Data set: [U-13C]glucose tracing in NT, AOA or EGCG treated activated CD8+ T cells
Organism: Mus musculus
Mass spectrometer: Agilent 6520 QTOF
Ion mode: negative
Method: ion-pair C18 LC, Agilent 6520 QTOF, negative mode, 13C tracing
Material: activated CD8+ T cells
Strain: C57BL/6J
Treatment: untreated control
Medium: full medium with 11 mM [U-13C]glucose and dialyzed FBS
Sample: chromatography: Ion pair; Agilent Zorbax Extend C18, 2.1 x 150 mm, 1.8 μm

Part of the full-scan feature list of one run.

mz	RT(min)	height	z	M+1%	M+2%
272.796	5.91	1.6e4	-	-	-
154.881	5.91	1.1e4	-	-	-
852.387	5.91	1.0e4	-	-	-
330.755	5.91	1.0e4	-	-	-
854.384	5.91	1.0e4	1	25	67
682.508	5.91	5.4e3	-	-	-
647.534	5.91	4.8e3	-	-	-
676.512	5.92	1.4e4	1	31	-
448.670	5.92	6.3e3	-	-	-
912.344	5.92	7.0e3	-	-	-
800.426	5.92	5.2e3	-	-	-
336.789	5.93	6.6e3	-	-	-
454.704	5.93	6.1e3	-	-	-
512.663	5.93	5.8e3	-	-	-
452.707	5.93	5.8e3	-	-	-
570.622	5.93	5.7e3	-	-	-
510.665	5.93	5.5e3	-	-	-
394.748	5.93	5.0e3	-	-	-
802.448	5.93	4.9e3	1	20	91
628.581	5.93	4.8e3	-	-	-
278.830	5.94	1.5e4	-	-	-
276.833	5.94	1.2e4	-	-	-
280.827	5.94	7.4e3	-	-	-
218.874	5.94	6.4e3	-	-	-
286.862	5.94	1.2e4	-	-	-
288.859	5.94	1.1e4	-	-	-
220.871	5.94	6.9e3	-	-	-
102.957	5.95	4.3e4	-	-	-
104.954	5.95	1.5e4	-	-	-
296.889	5.95	1.4e4	-	-	-
228.903	5.95	1.0e4	-	-	-
298.888	5.95	8.8e3	-	-	-
230.899	5.95	7.3e3	-	-	-
170.944	5.95	6.1e3	-	-	-
238.931	5.95	2.0e4	-	-	-
364.876	5.95	7.6e3	-	-	-
568.839	5.95	7.6e3	-	-	-
240.929	5.95	7.5e3	-	-	-
432.864	5.95	6.5e3	-	-	-
502.849	5.95	5.2e3	-	-	-
570.834	5.95	5.1e3	-	-	-
306.919	5.96	2.2e4	1	4	33
442.894	5.96	1.5e4	1	8	33
374.906	5.96	1.4e4	1	8	36
704.813	5.96	6.4e3	-	-	-
772.800	5.96	5.5e3	-	-	-
510.882	5.96	1.6e4	-	-	-
636.828	5.96	5.5e3	1	22	80
578.870	5.96	1.5e4	1	10	35
646.857	5.96	1.3e4	-	-	-
714.845	5.96	1.2e4	1	18	39
512.879	5.96	5.7e3	-	-	-
918.809	5.97	6.9e3	-	-	-
782.832	5.97	1.1e4	-	-	-
986.796	5.97	4.9e3	1	33	36
850.821	5.98	9.1e3	-	-	-
657.889	6.07	5.7e3	1	44	-
860.850	6.08	3.5e4	-	-	-
520.911	6.09	7.4e4	-	-	-
588.899	6.09	7.4e4	1	10	-
656.886	6.09	5.1e4	-	-	-
724.874	6.09	4.9e4	1	12	5
793.867	6.09	6.4e3	-	-	-
725.889	6.11	6.0e3	-	-	-
1064.813	6.12	1.5e4	-	-	-
758.869	6.12	9.5e3	1	17	-
962.833	6.12	9.0e3	-	-	-
521.915	6.12	6.8e3	-	-	-
453.927	6.12	6.4e3	-	-	-
657.894	6.12	6.1e3	-	-	-
826.857	6.12	1.3e4	-	-	-
894.845	6.12	1.1e4	-	-	-
1098.808	6.12	6.8e3	-	-	-
1166.796	6.12	5.7e3	1	29	-
792.862	6.13	4.6e4	-	-	-
996.825	6.13	1.9e4	-	-	-
1132.802	6.13	1.2e4	-	-	-
1200.789	6.13	1.0e4	-	-	-
1030.820	6.13	7.9e3	-	-	-
928.838	6.13	2.6e4	1	19	-
1268.777	6.13	7.8e3	-	-	-
1336.764	6.13	6.0e3	1	30	-
1234.784	6.13	4.8e3	-	-	-
966.002	6.19	1.1e4	-	-	-
386.003	6.21	7.0e3	1	15	-
725.936	6.21	8.5e3	-	-	-
453.987	6.22	7.9e3	1	17	12
521.972	6.22	7.8e3	1	16	10
182.043	6.22	6.1e3	-	-	-
657.951	6.22	1.0e4	-	-	-
589.961	6.22	9.6e3	-	-	-
861.910	6.22	7.3e3	-	-	-
318.016	6.22	6.3e3	-	-	-
793.921	6.22	7.8e3	-	-	-
929.895	6.23	6.9e3	-	-	-
997.883	6.23	5.5e3	-	-	-
1030.820	6.25	6.9e3	-	-	-
928.836	6.25	2.3e4	-	-	-
996.824	6.25	1.8e4	-	-	-
826.856	6.25	1.0e4	-	-	-
